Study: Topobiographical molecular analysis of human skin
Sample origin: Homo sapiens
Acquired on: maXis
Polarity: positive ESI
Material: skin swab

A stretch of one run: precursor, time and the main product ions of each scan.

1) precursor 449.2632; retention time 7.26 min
# TALL (over 30%)
369.296
# MEDIUM (5 to 30%)
97.096, 149.023, 153.104, 177.112, 184.949, 187.113, 195.113, 213.219, 239.145, 270.246, 319.903, 370.305, 371.302, 393.285, 407.334, 408.338, 419.714, 435.368, 449.257

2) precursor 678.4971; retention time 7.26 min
# TALL (over 30%)
111.116, 116.106, 133.089, 164.106, 166.091, 175.154, 175.976, 177.141, 185.125, 215.142, 217.042, 225.249, 230.145, 232.129, 247.126, 252.181, 257.160, 274.210, 283.260, 308.133, 317.890, 318.205, 365.135, 381.041, 395.896, 402.289, 408.266, 446.825, 448.204, 502.433, 503.378, 591.069, 611.161, 671.425, 674.969, 675.444

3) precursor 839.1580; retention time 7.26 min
# TALL (over 30%)
115.112, 117.092, 173.154, 233.174
# MEDIUM (5 to 30%)
164.109, 174.142, 175.130, 185.136, 231.199, 273.768, 291.216, 309.211, 423.825, 465.353, 480.389, 603.381, 726.275, 762.413, 783.862, 791.557, 791.831, 810.078, 830.617, 835.656, 835.794, 836.675, 837.596

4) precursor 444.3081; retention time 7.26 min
# TALL (over 30%)
151.097, 347.315
# MEDIUM (5 to 30%)
133.085, 148.114, 175.130, 193.152, 258.243, 262.262, 285.269, 286.296, 291.069, 333.878, 348.322, 364.339, 401.207, 407.142
# SHORT (up to 5%)
349.322

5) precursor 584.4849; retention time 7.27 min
# TALL (over 30%)
283.266, 329.306, 371.230, 567.449, 568.452
# MEDIUM (5 to 30%)
133.085, 134.089, 146.095, 149.098, 150.974, 168.109, 176.921, 177.113, 186.124, 199.091, 217.139, 221.135, 241.248, 251.159, 265.168, 285.278, 286.273, 293.677, 295.677, 307.185, 310.188, 311.301, 329.107, 339.961, 373.243, 415.266, 426.252, 437.278, 518.315, 569.453, 582.399

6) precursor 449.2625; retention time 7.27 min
# TALL (over 30%)
369.296
# MEDIUM (5 to 30%)
239.149, 370.302
# SHORT (up to 5%)
113.056, 133.089, 141.959, 157.120, 273.258, 347.306, 348.326, 371.301, 371.754

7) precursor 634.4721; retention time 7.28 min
# TALL (over 30%)
133.085, 146.091, 155.097, 177.110, 188.102, 210.115, 221.137, 232.129, 243.151, 252.164, 254.148, 265.167, 276.153, 287.155, 298.167, 306.700, 309.169, 353.211, 360.724, 403.065
# MEDIUM (5 to 30%)
147.047, 199.125, 305.194, 321.202, 330.165, 339.704, 341.345, 358.270, 361.736, 366.068, 377.215, 388.929, 395.038, 410.910, 418.237, 433.826

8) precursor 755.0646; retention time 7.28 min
# TALL (over 30%)
751.572, 752.077, 752.578
# MEDIUM (5 to 30%)
115.112, 117.090, 173.152, 231.196, 233.174, 743.062, 743.560, 753.074, 753.518
# SHORT (up to 5%)
270.213, 298.739, 337.102, 387.272, 388.282, 394.327, 405.308, 726.237, 732.928, 744.400, 751.457, 752.300, 753.171

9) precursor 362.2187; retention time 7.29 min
# TALL (over 30%)
163.074, 203.072, 204.079, 232.075, 250.086
# MEDIUM (5 to 30%)
105.033, 151.095, 157.027, 169.061, 176.062, 177.071, 178.080, 179.083, 202.066, 205.084, 233.078, 251.091, 347.310
# SHORT (up to 5%)
106.035, 127.051, 129.032, 133.088, 147.042, 151.057, 164.076, 177.173, 182.103, 183.075, 191.066, 195.081, 196.084, 232.246, 257.092, 284.154, 324.725, 347.688

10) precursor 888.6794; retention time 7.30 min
# TALL (over 30%)
115.076, 116.074, 117.095, 157.122, 157.147, 159.137, 174.003, 215.166, 216.164, 220.807, 233.174, 311.291, 348.333, 349.264, 385.198, 393.207, 407.304, 449.251, 471.236, 481.270, 505.327, 525.153, 639.654, 658.491, 701.511, 736.480, 829.987, 846.502, 861.311, 864.913, 871.624, 873.581, 874.642, 881.794, 885.110, 885.616

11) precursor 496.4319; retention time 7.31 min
# TALL (over 30%)
283.176, 479.392, 480.395
# MEDIUM (5 to 30%)
133.085, 177.111, 221.137, 239.149, 285.276, 329.300, 481.398
# SHORT (up to 5%)
107.069, 113.133, 117.066, 117.094, 131.105, 134.091, 138.075, 139.112, 153.055, 155.182, 161.135, 178.109, 195.116, 195.150, 197.228, 204.161, 230.064, 250.834, 282.097, 285.177, 297.910, 308.262, 310.097, 339.042, 411.168, 414.047

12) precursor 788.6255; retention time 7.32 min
# TALL (over 30%)
115.113, 156.102, 159.097, 159.138, 173.153, 175.099, 177.108, 199.122, 221.142, 231.195, 243.151, 279.159, 292.241, 300.844, 311.294, 321.840, 337.214, 338.361, 357.311, 396.232, 471.679, 498.506, 645.434, 746.995, 755.682, 764.496, 771.575, 786.002
# MEDIUM (5 to 30%)
133.088, 184.073, 234.150, 289.235, 334.765, 359.784, 380.285, 764.150

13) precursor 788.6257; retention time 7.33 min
# TALL (over 30%)
133.086, 177.112, 199.126, 221.138, 231.198, 265.158, 309.191
# MEDIUM (5 to 30%)
102.066, 115.111, 144.073, 146.097, 159.136, 173.154, 188.104, 190.121, 200.096, 212.135, 232.131, 233.170, 238.121, 289.230, 301.835, 304.178, 308.185, 311.297, 328.703, 409.257, 418.050, 420.460, 420.986, 433.159, 433.995, 658.052, 723.748, 771.013, 773.591

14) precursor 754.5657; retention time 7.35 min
# TALL (over 30%)
751.571, 752.074, 752.576
# MEDIUM (5 to 30%)
115.111, 117.091, 173.152, 175.132, 743.560
# SHORT (up to 5%)
174.161, 231.192, 233.174, 269.710, 291.215, 369.254, 371.236, 387.273, 397.198, 407.301, 743.060, 744.055, 746.026, 750.415, 751.493, 751.952, 752.979

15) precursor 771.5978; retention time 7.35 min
# TALL (over 30%)
115.111, 133.085, 146.094, 173.153, 174.153, 231.194
# MEDIUM (5 to 30%)
117.091, 118.094, 124.082, 155.099, 159.138, 168.112, 175.132, 177.111, 190.117, 199.125, 221.141, 232.198, 233.174, 243.152, 251.811, 265.163, 289.235, 303.180, 314.866, 355.799, 377.004, 377.808, 399.820, 407.300, 419.877, 455.339, 485.296, 523.369, 673.255, 677.378

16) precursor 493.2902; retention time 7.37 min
# TALL (over 30%)
413.323
# MEDIUM (5 to 30%)
113.961, 120.985, 123.113, 131.001, 149.098, 156.040, 157.122, 159.112, 173.155, 177.120, 183.016, 211.241, 212.987, 233.171, 241.174, 243.250, 276.161, 283.177, 283.259, 286.279, 289.281, 350.269, 370.241, 414.327, 415.343, 431.741, 445.170, 447.164, 451.371, 452.182, 452.212, 473.892, 479.393, 487.835, 491.410

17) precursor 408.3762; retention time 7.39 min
# TALL (over 30%)
195.123, 391.340
# MEDIUM (5 to 30%)
117.088, 133.085, 145.122, 177.112, 251.039, 252.038, 285.231, 286.275, 347.311, 391.407, 392.342, 393.340, 405.274, 405.770, 406.276, 406.774
# SHORT (up to 5%)
180.996, 196.129, 219.171, 242.262, 268.816, 309.275, 352.229, 381.084

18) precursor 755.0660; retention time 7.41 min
# TALL (over 30%)
751.572, 752.075, 752.577, 753.076, 755.056
# MEDIUM (5 to 30%)
115.112, 117.092, 133.087, 173.154, 174.157, 177.110, 743.061, 751.284, 751.489, 752.280, 752.483, 752.679, 753.463
# SHORT (up to 5%)
221.137, 231.195, 233.173, 743.560, 747.017, 751.086, 751.683, 752.874, 753.260

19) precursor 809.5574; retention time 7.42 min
# TALL (over 30%)
101.096, 175.976, 224.200, 231.199, 239.147, 251.080, 307.147, 311.294, 312.296, 325.141, 327.195, 361.041, 452.153, 481.405, 495.337, 556.217, 563.966, 600.381, 635.812, 728.822, 744.459, 763.418, 767.010, 787.462, 797.026, 798.021, 800.002, 801.021, 802.102, 805.525, 806.514, 807.583, 808.013

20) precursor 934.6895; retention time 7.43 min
# TALL (over 30%)
283.264
# MEDIUM (5 to 30%)
133.087, 162.986, 177.114, 186.124, 247.236, 256.827, 284.265, 285.275, 309.188, 315.004, 339.730, 392.757, 397.196, 398.229, 457.340, 506.792, 551.303, 553.279, 559.279, 669.109, 751.588, 752.090, 771.404, 777.612, 793.572, 806.878, 883.507, 906.603, 913.632, 918.611, 918.661, 919.648, 922.651, 931.756

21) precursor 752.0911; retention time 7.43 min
# TALL (over 30%)
115.111, 173.152, 233.172, 743.061
# MEDIUM (5 to 30%)
117.090, 133.089, 157.122, 159.136, 175.131, 231.195, 283.261, 289.232, 298.740, 311.218, 347.279, 371.245, 429.281, 561.399, 717.517, 733.531, 743.568, 744.061, 746.557

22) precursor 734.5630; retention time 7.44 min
# TALL (over 30%)
117.090, 173.153, 231.195, 233.172
# MEDIUM (5 to 30%)
102.067, 115.075, 115.112, 116.114, 124.080, 133.085, 174.154, 175.132, 177.113, 190.116, 221.138, 232.181, 232.200, 234.177, 247.192, 249.207, 261.204, 283.263, 289.159, 289.238, 291.213, 347.282, 349.261, 407.298, 484.358, 581.422, 697.500, 715.522, 730.565, 732.692, 732.891

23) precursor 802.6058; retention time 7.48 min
# TALL (over 30%)
283.263, 284.268
# MEDIUM (5 to 30%)
117.094, 124.081, 176.132, 184.071, 189.087, 200.141, 214.155, 221.134, 262.205, 311.292, 315.195, 325.012, 329.825, 330.750, 341.341, 345.209, 365.146, 387.249, 400.112, 405.315, 421.288, 437.284, 459.381, 532.841, 649.405, 690.601, 702.386, 726.666, 767.451, 785.570, 786.578, 791.516, 799.497, 801.033

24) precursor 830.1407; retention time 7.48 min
# TALL (over 30%)
115.074, 115.112, 117.092, 133.087, 173.154, 175.133, 231.196, 233.176, 269.719, 289.234, 298.742, 357.288, 405.323, 828.284
# MEDIUM (5 to 30%)
101.096, 177.116, 189.147, 249.204, 251.134, 265.165, 316.951, 328.264, 347.275, 359.261, 391.195, 397.283, 417.305, 602.434, 697.100, 826.789, 828.528

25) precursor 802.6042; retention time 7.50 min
# TALL (over 30%)
283.262
# MEDIUM (5 to 30%)
102.070, 103.056, 117.089, 124.077, 133.084, 155.093, 168.106, 173.152, 177.110, 177.136, 210.113, 212.129, 231.172, 243.151, 256.162, 265.162, 266.173, 284.267, 290.205, 339.719, 350.727, 367.900, 422.321, 425.300, 426.289, 441.203, 615.341, 652.378, 659.271, 753.514, 785.559, 786.543, 786.578, 798.261, 800.082

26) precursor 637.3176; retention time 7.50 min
# TALL (over 30%)
133.087, 147.114, 163.014, 337.024, 413.061, 581.242
# MEDIUM (5 to 30%)
102.068, 124.081, 141.069, 146.089, 151.018, 173.148, 175.097, 190.122, 227.041, 232.128, 240.119, 243.173, 268.849, 298.152, 309.188, 313.689, 338.024, 340.732, 348.712, 372.220, 402.291, 433.023, 441.266, 469.116, 477.865, 501.374, 525.181, 554.610, 582.243, 594.598

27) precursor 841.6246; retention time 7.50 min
# TALL (over 30%)
838.635, 839.139, 839.641, 841.616
# MEDIUM (5 to 30%)
115.112, 117.092, 173.152, 347.275, 830.630, 839.291
# SHORT (up to 5%)
101.096, 146.094, 159.139, 174.155, 175.133, 231.197, 259.085, 283.266, 289.238, 340.112, 415.261, 445.305, 601.419, 658.399, 830.127, 832.600, 837.295, 839.520

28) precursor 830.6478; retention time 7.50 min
# TALL (over 30%)
115.110, 173.154, 174.160, 231.197, 233.178
# MEDIUM (5 to 30%)
117.090, 124.077, 133.086, 175.131, 177.112, 232.196, 269.715, 272.201, 279.232, 289.239, 298.740, 299.243, 301.219, 327.758, 357.273, 359.258, 365.783, 405.318, 424.850, 437.286, 453.833, 472.859, 475.350, 502.888, 510.891, 511.376, 733.562, 756.551, 822.598, 828.009

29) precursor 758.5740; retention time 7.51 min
# TALL (over 30%)
283.263, 754.552, 755.054, 755.552, 756.526, 757.031
# MEDIUM (5 to 30%)
115.114, 117.091, 173.153, 184.070, 185.133, 214.156, 215.157, 231.191, 232.201, 243.177, 255.153, 272.698, 284.265, 301.219, 301.719, 309.716, 311.210, 348.291, 447.323, 487.322, 741.541, 754.037, 756.043

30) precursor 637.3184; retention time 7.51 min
# TALL (over 30%)
124.080, 133.086, 155.100, 177.112, 188.096, 199.125, 210.119, 221.140, 254.146, 309.186, 337.023, 393.085, 397.246, 459.277, 581.243
# MEDIUM (5 to 30%)
105.070, 147.115, 166.086, 178.963, 193.110, 202.118, 223.165, 239.044, 257.076, 266.163, 283.175, 294.686, 298.734, 336.251, 389.965, 415.488, 457.908, 525.169, 582.240, 583.754, 634.615
